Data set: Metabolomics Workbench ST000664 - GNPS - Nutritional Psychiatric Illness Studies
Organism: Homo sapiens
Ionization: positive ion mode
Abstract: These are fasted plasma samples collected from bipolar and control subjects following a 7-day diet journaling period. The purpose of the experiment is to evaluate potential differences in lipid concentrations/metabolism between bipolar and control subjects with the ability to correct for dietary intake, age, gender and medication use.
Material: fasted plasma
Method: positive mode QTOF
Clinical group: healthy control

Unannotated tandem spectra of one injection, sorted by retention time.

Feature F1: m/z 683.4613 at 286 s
Peak m/z	RelativeIntensity
59.0615	10.59
279.1149	3.03
500.4538	4.87
509.1812	2.66
510.1939	7.37
511.1903	15.27
566.2767	3.02
567.2640	9.82
621.3043	2.94
622.3146	28.26
623.3144	58.27
624.4438	10.20
643.2801	4.02
683.4608	100.00

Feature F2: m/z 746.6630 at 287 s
Peak m/z	RelativeIntensity
125.1072	5.62
126.1100	4.79
184.0710	11.19
360.3244	48.73
409.3286	100.00
746.6622	18.97

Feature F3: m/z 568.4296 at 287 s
Peak m/z	RelativeIntensity
119.0827	3.39
338.2577	7.55
430.3206	3.58
433.3525	3.24
434.2638	2.97
476.3640	12.26
508.3037	11.79
511.1817	3.91
512.1841	4.30
512.2110	2.84
512.3658	3.52
550.4082	4.56
551.4582	4.87
568.4272	100.00

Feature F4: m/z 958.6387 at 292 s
Peak m/z	RelativeIntensity
335.1775	2.54
509.1853	7.84
565.2473	10.08
621.3093	100.00
958.6401	45.95

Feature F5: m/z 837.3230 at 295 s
Peak m/z	RelativeIntensity
217.0185	19.86
217.1059	3.67
643.2922	84.77
719.2815	1.86
837.3187	100.00

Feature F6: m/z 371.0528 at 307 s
Peak m/z	RelativeIntensity
59.0624	44.04
116.9687	32.79
195.0363	79.25
232.9839	9.64
251.0000	4.55
268.2692	12.41
268.9484	13.18
293.0042	7.67
310.9959	10.53
319.1942	6.16
329.0073	15.00
353.0485	11.22
354.3684	6.92
371.0538	100.00

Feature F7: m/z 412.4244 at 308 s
Peak m/z	RelativeIntensity
59.0621	100.00
100.1100	6.79
149.0240	9.62
150.0320	6.65
217.0176	20.61
218.0222	27.88
232.9832	51.22
251.0021	12.05
293.0045	32.08
352.0385	7.90
352.0548	26.00
395.3574	13.50
395.3831	20.52
412.4237	21.24

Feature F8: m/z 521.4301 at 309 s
Peak m/z	RelativeIntensity
59.0620	52.64
88.0751	3.35
195.0370	47.22
244.9338	4.20
445.3729	9.43
521.4278	100.00

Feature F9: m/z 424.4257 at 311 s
Peak m/z	RelativeIntensity
59.0622	100.00
133.0876	2.66
149.0238	3.05
195.0354	2.41
239.1503	9.63
366.3759	6.62
407.3265	3.10
424.4290	97.17

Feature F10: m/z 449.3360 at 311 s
Peak m/z	RelativeIntensity
59.0609	97.02
431.3869	6.69
431.4016	8.12
431.4207	3.34
449.3412	100.00

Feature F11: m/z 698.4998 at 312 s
Peak m/z	RelativeIntensity
146.9819	3.01
475.4708	4.10
501.3602	2.01
514.4677	14.00
515.4628	66.61
638.4559	12.20
639.4553	100.00

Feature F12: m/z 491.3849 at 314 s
Peak m/z	RelativeIntensity
59.0624	81.79
431.2354	29.47
456.3500	35.18
491.3791	100.00

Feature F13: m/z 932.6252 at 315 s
Peak m/z	RelativeIntensity
203.1057	2.08
259.1689	100.00
637.4141	7.23
639.4383	2.83
785.4640	5.84
803.4657	13.85
841.5238	14.33
859.5403	29.93
897.5866	36.55
915.5935	81.35
932.6218	92.04

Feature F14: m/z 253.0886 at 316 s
Peak m/z	RelativeIntensity
59.0625	41.46
88.9375	2.88
114.9535	2.20
116.9679	74.90
134.9768	5.73
152.9887	2.45
195.0360	100.00
253.0880	10.01

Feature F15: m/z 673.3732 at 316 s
Peak m/z	RelativeIntensity
59.0620	22.99
184.0761	100.00

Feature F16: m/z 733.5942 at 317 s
Peak m/z	RelativeIntensity
184.0728	31.84
675.5412	100.00
733.5849	16.93

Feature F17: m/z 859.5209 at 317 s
Peak m/z	RelativeIntensity
284.0334	3.44
313.2773	12.45
575.5007	14.07
597.6390	3.74
599.5046	100.00
697.5273	15.49
753.4698	7.00
753.5055	4.20
774.5063	18.46
799.4874	28.83
859.5213	89.50

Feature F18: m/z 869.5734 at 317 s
Peak m/z	RelativeIntensity
184.0729	18.77
675.5397	100.00
699.5443	2.60
749.4852	3.19
869.5634	11.27

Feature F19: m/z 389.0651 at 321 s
Peak m/z	RelativeIntensity
116.9680	30.83
134.9783	5.22
195.0363	100.00
371.0548	18.66
389.0673	5.77

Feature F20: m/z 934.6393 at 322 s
Peak m/z	RelativeIntensity
415.1740	6.52
471.2371	7.76
527.2998	13.67
563.2272	3.45
581.2356	8.00
619.2897	4.06
637.2996	11.19
639.4262	3.19
675.3530	6.80
693.3613	17.18
731.4161	10.45
749.4254	26.44
805.4867	8.56
934.6398	100.00

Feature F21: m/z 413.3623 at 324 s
Peak m/z	RelativeIntensity
57.0721	4.27
59.0629	10.09
146.8698	5.87
148.8860	20.45
232.9830	82.96
250.9951	26.55
293.0034	85.05
301.1409	20.50
311.0120	20.66
311.0321	4.27
341.3023	100.00
353.0443	18.22
396.3957	6.43
413.3671	5.34

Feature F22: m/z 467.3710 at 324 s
Peak m/z	RelativeIntensity
59.0613	1.32
116.9678	0.51
195.0304	0.87
257.0080	1.00
262.2563	5.22
356.9806	0.88
361.2511	0.89
381.2965	20.70
435.3416	10.57
449.0183	0.99
467.3673	100.00

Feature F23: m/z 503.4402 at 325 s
Peak m/z	RelativeIntensity
59.0629	50.83
135.0798	1.27
165.0910	4.69
195.0322	10.21
232.9740	6.69
309.1284	21.84
309.2314	6.43
399.3540	6.57
429.3478	2.27
429.3717	21.19
445.3756	9.25
475.4109	7.17
503.4420	100.00

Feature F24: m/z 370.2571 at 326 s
Peak m/z	RelativeIntensity
86.1010	1.84
118.9206	2.52
136.9309	3.45
162.9454	20.84
180.9589	4.00
184.0737	2.69
222.0236	5.42
239.1410	2.05
240.0286	3.84
240.0398	1.54
262.2558	16.53
264.2709	1.57
361.2499	22.80
370.2570	100.00

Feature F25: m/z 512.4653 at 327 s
Peak m/z	RelativeIntensity
85.0303	4.65
133.0927	1.27
263.1695	1.19
327.1956	8.32
453.4034	3.13
495.4034	4.91
512.4644	100.00

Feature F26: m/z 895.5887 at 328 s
Peak m/z	RelativeIntensity
184.0730	20.35
701.5601	100.00
895.5956	18.03

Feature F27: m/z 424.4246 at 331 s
Peak m/z	RelativeIntensity
59.0626	100.00
239.1489	6.52
406.2414	2.26
407.3325	5.20
424.4280	46.22

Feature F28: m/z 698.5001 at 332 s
Peak m/z	RelativeIntensity
119.0857	11.14
239.2409	0.74
367.2874	1.48
385.2865	1.45
413.3214	0.75
504.4412	0.79
515.4711	2.76
519.3726	2.58
533.3611	0.68
639.4463	3.56
639.4803	1.49
653.4391	27.61
681.4657	0.72
698.5012	100.00

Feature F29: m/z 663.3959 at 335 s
Peak m/z	RelativeIntensity
217.0180	100.00
469.3316	7.57
469.3653	41.21
522.4638	4.24
663.3936	57.37

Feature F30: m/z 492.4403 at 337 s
Peak m/z	RelativeIntensity
100.1131	6.57
165.0909	14.77
251.0476	40.16
289.1848	5.58
307.1072	39.06
307.1209	5.76
313.2726	86.18
363.1721	53.86
419.2239	11.77
419.2386	49.73
429.3719	62.45
447.3511	27.05
474.3753	14.31
475.2961	100.00

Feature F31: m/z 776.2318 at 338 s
Peak m/z	RelativeIntensity
184.0729	27.25
281.0508	13.05
341.0170	14.87
355.0721	39.95
371.1016	39.74
429.0901	18.46
445.1196	24.88
503.1094	13.87
519.1470	5.91
593.4437	11.00
593.4657	14.57
717.4503	13.26
741.1981	17.56
776.2328	100.00

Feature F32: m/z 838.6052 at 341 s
Peak m/z	RelativeIntensity
184.0724	11.10
578.5223	11.32
753.5232	2.52
780.5513	100.00
838.6029	19.59

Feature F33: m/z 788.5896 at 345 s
Peak m/z	RelativeIntensity
184.0730	16.55
730.5374	100.00
788.5908	19.73

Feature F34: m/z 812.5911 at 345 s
Peak m/z	RelativeIntensity
184.0732	14.48
627.5312	2.49
754.5374	100.00
812.5911	29.74

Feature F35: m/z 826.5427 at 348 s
Peak m/z	RelativeIntensity
184.0730	3.06
621.4937	2.51
643.4655	12.52
643.5341	0.54
741.5660	0.72
767.4631	15.97
768.5499	7.32
781.5529	0.67
781.5676	0.67
808.5818	2.65
823.9110	1.22
826.5370	100.00

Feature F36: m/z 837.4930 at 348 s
Peak m/z	RelativeIntensity
184.0728	3.92
547.4716	4.70
569.4571	6.90
577.5195	14.21
601.5392	2.46
643.2843	2.55
651.5353	2.24
652.5186	3.30
652.5496	3.85
693.4545	7.56
752.5175	57.28
779.5519	3.23
793.5090	2.65
837.4987	100.00

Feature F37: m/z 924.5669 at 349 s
Peak m/z	RelativeIntensity
184.0732	10.82
730.5356	100.00
924.5657	26.51

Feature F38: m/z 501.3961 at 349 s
Peak m/z	RelativeIntensity
117.0372	19.56
199.1201	4.74
217.1303	6.79
341.3055	40.65
396.9963	2.99
397.0414	2.14
409.3420	6.87
409.3549	7.01
427.3521	2.95
483.3869	100.00

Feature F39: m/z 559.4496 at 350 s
Peak m/z	RelativeIntensity
59.0629	62.89
559.4548	100.00

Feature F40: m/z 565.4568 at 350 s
Peak m/z	RelativeIntensity
59.0634	4.07
116.9670	3.74
195.0353	25.73
268.9549	3.70
310.9948	4.75
329.0107	10.97
353.0387	3.79
371.0533	100.00
489.3950	6.04
550.4265	2.66
565.4591	9.37

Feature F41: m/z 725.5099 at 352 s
Peak m/z	RelativeIntensity
59.0625	7.64
86.0998	2.95
146.9828	2.61
195.0334	4.17
542.4940	72.13
666.4822	100.00

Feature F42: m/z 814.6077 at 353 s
Peak m/z	RelativeIntensity
184.0731	13.77
756.5524	100.00
814.6049	17.00

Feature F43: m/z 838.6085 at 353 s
Peak m/z	RelativeIntensity
184.0728	13.33
780.5533	100.00
838.6044	18.43

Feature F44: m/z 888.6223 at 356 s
Peak m/z	RelativeIntensity
184.0734	10.01
628.5359	5.64
830.5689	100.00
888.6226	16.65

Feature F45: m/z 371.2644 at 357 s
Peak m/z	RelativeIntensity
86.0991	2.06
116.9688	3.96
118.9187	4.16
162.9453	27.05
195.0354	7.63
222.0191	4.05
222.0296	1.50
239.1427	1.70
240.0285	3.13
264.2680	12.19
268.2635	6.50
354.3707	3.72
362.2606	37.33
371.2650	100.00

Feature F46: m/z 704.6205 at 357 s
Peak m/z	RelativeIntensity
86.0978	3.24
125.0003	7.81
184.0734	100.00
185.0761	47.63
686.5680	13.37
702.3174	7.05

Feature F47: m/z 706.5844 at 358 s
Peak m/z	RelativeIntensity
124.9994	0.67
184.0734	28.71
185.0764	12.83
186.0781	10.11
187.0810	1.37
688.5703	1.60
704.3231	0.66
706.5843	100.00

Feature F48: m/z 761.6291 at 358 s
Peak m/z	RelativeIntensity
184.0733	29.42
703.5737	100.00
761.6246	13.13

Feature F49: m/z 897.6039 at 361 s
Peak m/z	RelativeIntensity
184.0736	18.91
703.5749	100.00
897.6033	19.27

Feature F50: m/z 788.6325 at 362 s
Peak m/z	RelativeIntensity
184.0731	26.10
361.2762	0.91
502.3282	0.84
599.5095	0.63
603.5341	15.41
605.5048	0.56
647.5023	18.42
730.5356	27.51
770.6079	0.75
780.5544	1.53
782.5695	0.73
788.6208	100.00

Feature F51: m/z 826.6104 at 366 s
Peak m/z	RelativeIntensity
184.0730	15.30
627.5342	2.33
768.5535	100.00
782.5569	2.11

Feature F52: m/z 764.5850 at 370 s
Peak m/z	RelativeIntensity
184.0732	34.57
337.2745	3.46
339.2884	2.55
623.5036	67.69
706.5381	100.00

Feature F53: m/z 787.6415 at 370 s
Peak m/z	RelativeIntensity
184.0725	45.81
185.0772	3.35
186.0784	2.09
727.5717	13.64
728.4725	2.84
729.5916	100.00
782.5740	2.15

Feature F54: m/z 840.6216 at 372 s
Peak m/z	RelativeIntensity
184.0735	11.21
782.5692	100.00
840.6212	16.65

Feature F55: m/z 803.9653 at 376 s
Peak m/z	RelativeIntensity
184.0728	68.70
185.0768	6.48
745.4712	2.16
745.5532	10.75
782.5663	99.71
783.5689	100.00
784.5762	26.15

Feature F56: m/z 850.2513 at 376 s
Peak m/z	RelativeIntensity
184.0744	7.51
281.0549	12.05
341.0222	9.09
355.0719	37.82
371.1017	20.07
429.0848	12.46
445.1257	17.19
503.1082	6.84
519.1332	4.17
791.5617	4.29
792.5646	4.29
806.5728	9.53
815.2149	6.53
850.2554	100.00

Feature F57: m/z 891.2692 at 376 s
Peak m/z	RelativeIntensity
59.0639	3.39
184.0717	13.83
185.0745	4.94
832.5828	44.78
833.5859	100.00
833.6592	2.25
891.2666	9.19

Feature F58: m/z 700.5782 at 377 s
Peak m/z	RelativeIntensity
119.0856	5.38
120.0893	2.75
252.2697	3.48
264.2670	39.40
282.2784	2.95
490.5007	3.80
502.4928	13.77
504.5180	2.93
520.5064	42.31
538.5213	3.33
682.5574	100.00
683.4784	29.79

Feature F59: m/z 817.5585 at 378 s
Peak m/z	RelativeIntensity
184.0730	17.64
185.0755	2.65
758.5657	8.14
759.5701	100.00
783.5740	3.14
784.5712	2.77

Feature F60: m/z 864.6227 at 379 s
Peak m/z	RelativeIntensity
184.0729	10.19
806.5669	100.00
864.6162	17.24

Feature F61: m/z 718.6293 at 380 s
Peak m/z	RelativeIntensity
124.9994	2.51
184.0734	100.00
185.0763	20.94
700.5780	5.06
716.2944	2.11

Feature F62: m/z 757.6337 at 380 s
Peak m/z	RelativeIntensity
125.0005	2.99
184.0729	100.00
185.0752	11.44
732.5593	2.74

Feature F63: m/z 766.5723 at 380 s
Peak m/z	RelativeIntensity
184.0734	34.42
580.5389	2.94
581.5400	5.85
623.5045	3.07
624.5091	5.25
625.5113	41.55
732.5546	2.56
733.5563	2.32
758.5688	98.24
766.5668	100.00

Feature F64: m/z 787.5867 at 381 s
Peak m/z	RelativeIntensity
124.9988	0.58
184.0728	16.09
185.0758	5.47
186.0776	5.47
187.0801	1.41
478.3236	0.63
758.5661	18.93
759.5685	2.17
782.5661	19.90
783.5693	6.07
787.5831	100.00

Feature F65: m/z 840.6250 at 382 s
Peak m/z	RelativeIntensity
184.0735	13.05
782.5681	100.00
840.6194	16.82

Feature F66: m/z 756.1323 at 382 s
Peak m/z	RelativeIntensity
125.0020	2.62
184.0724	100.00
185.0755	5.94

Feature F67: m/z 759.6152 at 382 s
Peak m/z	RelativeIntensity
86.0978	4.86
125.0000	10.91
184.0730	100.00
184.8505	5.06
184.8665	2.51
184.9629	6.85
185.0753	39.11
496.3395	4.14
497.3419	5.73
503.3316	2.47
576.5048	3.26
757.1364	23.39

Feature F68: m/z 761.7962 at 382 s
Peak m/z	RelativeIntensity
124.9997	3.31
184.0735	100.00
185.0766	50.04
186.0778	38.02
187.0802	5.31
759.1367	6.08
759.5731	2.58

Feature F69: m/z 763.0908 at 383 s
Peak m/z	RelativeIntensity
87.1021	3.44
124.9993	4.44
184.0732	100.00
185.0764	46.73
186.0769	52.46
187.0822	15.50
188.0790	3.67
760.1075	4.63
760.1417	3.21
761.5648	8.71

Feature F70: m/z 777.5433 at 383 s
Peak m/z	RelativeIntensity
184.0734	2.83
478.3255	8.94
502.3277	10.03
575.5034	6.80
579.5430	3.49
637.4166	2.01
649.4169	4.22
649.9305	2.24
737.4469	4.84
758.5714	4.55
759.5693	3.58
760.5677	1.88
775.0125	2.35
777.5435	100.00

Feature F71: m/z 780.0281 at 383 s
Peak m/z	RelativeIntensity
184.0735	53.56
185.0765	7.42
597.4842	6.98
721.4765	7.93
758.5688	70.17
759.5735	100.00
760.5739	46.53

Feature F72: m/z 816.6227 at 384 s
Peak m/z	RelativeIntensity
184.0734	14.32
758.5691	100.00
816.6221	14.00

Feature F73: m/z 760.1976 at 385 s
Peak m/z	RelativeIntensity
86.0977	2.97
125.0003	6.17
184.0734	100.00
185.0765	35.90
186.0779	9.77
757.1362	2.34
758.1376	3.51

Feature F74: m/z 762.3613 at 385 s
Peak m/z	RelativeIntensity
184.0731	100.00
185.0766	45.32
186.0777	44.17
187.0809	10.04

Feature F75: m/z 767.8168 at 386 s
Peak m/z	RelativeIntensity
184.0735	28.69
185.0763	3.50
758.5684	96.88
759.5717	100.00
760.5752	13.17

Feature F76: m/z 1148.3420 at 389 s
Peak m/z	RelativeIntensity
184.0733	8.58
597.4843	3.45
721.4768	8.04
746.5668	7.59
758.5676	96.53
759.5728	9.78
780.5488	100.00
781.5530	7.07
784.5862	2.94
1148.3347	26.56

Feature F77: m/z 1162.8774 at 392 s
Peak m/z	RelativeIntensity
184.0730	18.31
758.5676	100.00
759.5713	47.85
760.5781	7.08
780.5518	5.33
781.5521	6.08
782.5648	42.80
783.5713	18.90
784.5844	58.15
785.5909	21.68
786.5873	4.01
807.5713	3.16
808.5870	23.71
809.5864	12.41

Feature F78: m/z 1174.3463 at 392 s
Peak m/z	RelativeIntensity
184.0730	17.30
746.5638	22.90
758.5681	71.34
759.5760	24.01
780.5507	39.72
781.5569	16.44
782.5710	60.50
783.5673	11.93
784.5814	100.00
785.5907	16.17
806.5674	69.82
807.5691	8.53
808.5835	36.99
1174.3563	39.70

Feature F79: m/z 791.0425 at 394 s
Peak m/z	RelativeIntensity
124.9993	3.49
184.0732	100.00
185.0756	3.34
502.3302	3.28
550.3279	3.24
605.5486	8.89
606.5487	3.31
649.5172	15.55
650.5201	8.38
758.5677	12.55
782.5680	25.47
784.5798	2.42
791.0535	37.34

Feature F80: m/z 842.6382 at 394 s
Peak m/z	RelativeIntensity
184.0732	12.18
784.5834	100.00
842.6362	14.11

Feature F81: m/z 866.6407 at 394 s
Peak m/z	RelativeIntensity
184.0728	11.45
808.5841	100.00
866.6339	18.98

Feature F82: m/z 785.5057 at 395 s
Peak m/z	RelativeIntensity
86.0978	4.12
125.0000	9.79
184.0728	100.00
184.8501	2.59
184.9624	6.44
185.0755	36.03
496.3370	2.66
497.3421	3.18
602.5210	2.69
783.0689	21.02

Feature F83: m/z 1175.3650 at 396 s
Peak m/z	RelativeIntensity
184.0736	10.61
746.5746	4.53
758.5647	41.14
759.5738	11.25
780.5490	7.54
781.5546	6.37
782.5682	23.14
784.5839	100.00
785.5897	30.57
786.5898	7.35
806.5696	16.26
807.5709	14.04
808.5822	39.18
1175.3545	16.03

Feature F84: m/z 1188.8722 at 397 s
Peak m/z	RelativeIntensity
184.0733	10.47
758.5654	2.23
772.5844	3.15
773.5908	3.13
784.5834	100.00
785.5864	58.45
786.5906	8.70
806.5656	7.63
807.5729	10.21
808.5804	48.22
809.5870	26.49
810.5952	3.37
1188.8630	8.09

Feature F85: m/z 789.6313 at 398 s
Peak m/z	RelativeIntensity
184.0733	64.02
185.0750	13.75
186.0762	17.88
187.0798	7.09
604.5364	5.55
605.4811	3.32
606.4931	8.41
648.4991	3.38
729.4833	6.50
730.4846	50.60
731.6003	100.00
772.5804	18.72
784.5806	10.68
785.5842	4.61

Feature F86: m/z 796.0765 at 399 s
Peak m/z	RelativeIntensity
184.0730	100.00
623.4993	5.93
624.5024	5.08
747.4983	8.61
748.4966	6.60
766.5703	12.41
784.5819	58.74
785.5834	46.85
786.5854	2.33
790.5709	2.04
796.0746	9.00

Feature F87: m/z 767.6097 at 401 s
Peak m/z	RelativeIntensity
125.0000	4.20
184.0732	100.00
185.0762	30.50
480.3447	2.05
481.3477	2.33
526.3284	4.38
527.3306	7.10
625.5182	4.51
626.5218	54.30
758.5679	3.06
759.5739	2.96
765.1107	8.26

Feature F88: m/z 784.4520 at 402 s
Peak m/z	RelativeIntensity
86.0978	4.39
125.0001	9.55
184.0732	100.00
184.8503	4.09
184.9631	7.28
185.0708	4.81
185.1686	3.46
478.3278	2.05
496.3394	6.97
528.3448	2.94
601.5184	3.11
766.5703	4.18
782.0685	24.92

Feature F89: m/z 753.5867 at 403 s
Peak m/z	RelativeIntensity
184.0732	2.69
530.5299	0.65
570.5200	16.10
610.5243	1.86
611.5264	0.80
612.5287	3.59
694.5120	22.75
731.5971	1.26
734.5686	1.76
753.5831	100.00

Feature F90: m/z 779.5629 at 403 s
Peak m/z	RelativeIntensity
184.0724	29.20
596.5374	5.30
638.5191	28.83
638.5529	4.71
720.5289	8.96
731.6049	8.75
734.5706	5.81
758.5693	43.31
759.5677	17.05
767.5806	4.74
768.6000	5.97
772.5908	6.09
773.5971	5.41
779.5734	100.00

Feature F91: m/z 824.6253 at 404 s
Peak m/z	RelativeIntensity
184.0727	17.60
766.5738	100.00
824.6153	47.63
